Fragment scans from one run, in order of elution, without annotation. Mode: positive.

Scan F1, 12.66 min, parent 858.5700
peaks <- data.frame(mz = c(304.142, 314.206, 471.899, 487.193, 560.972, 575.527, 602.194, 640.336, 690.319, 713.206, 741.145, 742.465, 743.490, 760.041, 773.029, 773.940, 776.365, 777.049, 795.322, 796.899, 797.957, 799.000, 800.176, 801.042, 813.794, 814.626, 815.297, 821.336, 822.373, 823.105, 826.573, 827.968, 837.930, 839.931, 840.867, 841.753),
  intensity = c(15.6, 15.5, 16.6, 19.4, 29.0, 16.7, 15.0, 31.4, 19.4, 16.0, 19.4, 23.2, 14.1, 21.5, 83.0, 76.1, 32.7, 25.2, 43.6, 14.8, 92.7, 49.2, 86.8, 65.5, 25.8, 25.5, 25.2, 16.4, 70.1, 15.7, 24.3, 34.7, 17.0, 55.8, 100.0, 27.6))

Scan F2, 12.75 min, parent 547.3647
peaks <- data.frame(mz = c(123.152, 210.101, 219.206, 237.298, 280.069, 293.301, 295.206, 311.290, 318.298, 335.210, 336.404, 404.249, 411.131, 413.109, 429.305, 430.955, 435.383, 445.243, 461.928, 462.850, 465.550, 473.462, 474.768, 485.408, 487.057, 487.894, 489.095, 489.710, 501.251, 505.408, 511.334, 512.052, 529.358, 530.371, 531.099, 538.864),
  intensity = c(5.2, 22.9, 4.1, 8.1, 3.4, 3.4, 5.2, 5.0, 5.0, 3.2, 3.2, 3.9, 3.4, 6.7, 4.7, 5.4, 3.9, 4.2, 7.9, 11.2, 3.2, 5.3, 3.0, 3.3, 21.3, 8.3, 17.2, 3.2, 3.3, 3.2, 16.5, 4.1, 71.1, 100.0, 3.5, 8.6))

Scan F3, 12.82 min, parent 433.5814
peaks <- data.frame(mz = c(127.120, 133.067, 134.110, 289.029, 371.972, 377.161, 397.296, 402.190, 415.509, 416.243),
  intensity = c(1.1, 100.0, 1.7, 1.3, 1.5, 34.9, 2.0, 11.4, 13.1, 2.9))

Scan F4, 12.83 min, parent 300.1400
peaks <- data.frame(mz = c(106.089, 128.055, 168.103, 180.097, 188.165, 190.182, 192.202, 215.089, 216.175, 220.278, 226.193, 228.025, 237.997, 239.181, 239.987, 241.076, 242.098, 245.177, 254.213, 255.137, 256.165, 258.142, 259.043, 271.330, 271.940, 282.182, 283.132),
  intensity = c(3.8, 6.7, 5.5, 2.5, 6.6, 2.0, 7.3, 13.5, 7.1, 7.8, 4.5, 3.0, 22.0, 2.1, 13.2, 54.7, 16.9, 3.9, 19.0, 4.9, 16.3, 6.8, 5.9, 18.7, 2.7, 100.0, 92.1))

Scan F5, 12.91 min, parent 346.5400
peaks <- data.frame(mz = c(345.716, 346.630),
  intensity = c(24.7, 100.0))

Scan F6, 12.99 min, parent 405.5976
peaks <- data.frame(mz = c(99.073, 113.083, 140.988, 149.058, 167.127, 247.101, 261.039, 265.105, 275.143, 277.316, 279.209, 289.253, 293.174, 320.027, 321.033, 329.220, 331.276, 333.265, 343.236, 345.155, 346.078, 347.158, 348.132, 349.173, 359.364, 362.097, 363.122, 365.180, 369.357, 370.199, 373.411, 375.789, 383.286, 387.259, 388.292, 397.321),
  intensity = c(26.4, 9.6, 34.0, 64.1, 10.3, 36.6, 47.1, 12.9, 65.4, 15.6, 7.4, 40.5, 14.4, 6.8, 34.5, 6.8, 15.1, 6.2, 12.0, 26.0, 25.0, 16.4, 17.0, 7.0, 6.3, 8.0, 13.7, 27.5, 32.6, 12.2, 18.9, 6.9, 13.3, 100.0, 51.1, 6.4))

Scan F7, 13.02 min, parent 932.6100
peaks <- data.frame(mz = c(219.174, 306.143, 468.180, 524.196, 552.357, 630.283, 686.339, 744.517, 770.439, 798.578, 799.520, 800.432, 801.406, 847.169, 855.799, 856.587, 857.555, 872.248, 875.072, 902.686, 914.147, 932.620),
  intensity = c(3.0, 1.3, 4.5, 15.4, 2.1, 4.0, 1.5, 1.7, 14.2, 2.1, 5.8, 100.0, 8.1, 2.9, 1.5, 6.6, 15.5, 1.2, 2.1, 1.3, 1.2, 2.7))

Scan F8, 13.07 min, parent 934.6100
peaks <- data.frame(mz = c(524.444, 526.391, 636.483, 655.426, 693.415, 707.073, 731.457, 747.959, 749.338, 771.619, 772.460, 800.536, 801.537, 802.502, 805.534, 817.417, 819.309, 834.968, 846.314, 849.197, 850.169, 852.956, 858.671, 859.698, 871.576, 874.199, 875.524, 876.548, 877.327, 891.102, 897.300, 898.818, 899.643, 912.516, 915.378, 916.482),
  intensity = c(5.1, 7.2, 4.7, 3.7, 12.0, 5.0, 11.1, 3.6, 43.2, 7.8, 7.8, 7.1, 22.7, 100.0, 6.8, 8.6, 7.8, 3.7, 6.4, 14.8, 22.1, 8.3, 10.6, 18.9, 6.2, 13.2, 12.3, 19.8, 15.3, 3.7, 4.0, 8.4, 5.9, 4.1, 4.4, 16.4))

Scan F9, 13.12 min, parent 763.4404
peaks <- data.frame(mz = c(207.210, 282.221, 313.117, 369.182, 391.224, 409.674, 418.166, 432.048, 439.127, 440.134, 495.190, 496.193, 532.594, 539.607, 546.258, 549.049, 567.474, 579.380, 580.385, 627.680, 705.390, 737.123, 746.412, 763.436),
  intensity = c(1.3, 1.3, 3.5, 5.7, 6.5, 1.4, 1.8, 2.1, 34.4, 1.9, 60.7, 4.5, 1.5, 1.4, 2.3, 1.8, 1.4, 98.5, 6.2, 1.7, 9.3, 1.3, 3.1, 100.0))

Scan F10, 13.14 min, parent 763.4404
peaks <- data.frame(mz = c(481.272, 482.243, 579.400, 678.720, 705.371, 721.262, 745.368, 746.429),
  intensity = c(3.1, 1.0, 1.1, 1.0, 100.0, 1.1, 1.0, 1.4))

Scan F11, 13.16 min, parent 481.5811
peaks <- data.frame(mz = c(120.116, 121.089, 163.090, 181.097, 182.092, 448.660, 449.537, 450.205, 463.491),
  intensity = c(4.6, 26.4, 1.7, 100.0, 2.1, 17.2, 86.7, 1.7, 2.4))

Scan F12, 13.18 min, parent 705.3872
peaks <- data.frame(mz = c(127.015, 147.117, 179.047, 181.026, 189.164, 195.042, 209.057, 211.205, 283.109, 313.120, 323.137, 369.182, 383.066, 391.224, 439.128, 495.190, 523.318, 579.380, 705.389),
  intensity = c(1.2, 2.0, 1.8, 11.3, 1.0, 2.0, 1.4, 1.6, 3.6, 22.1, 1.1, 23.7, 2.0, 24.4, 61.3, 62.5, 4.0, 100.0, 12.9))

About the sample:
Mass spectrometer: LTQ Velos ETD
Run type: pooled QC
Method: LC-MS/MS lipidomics, positive mode
Dataset: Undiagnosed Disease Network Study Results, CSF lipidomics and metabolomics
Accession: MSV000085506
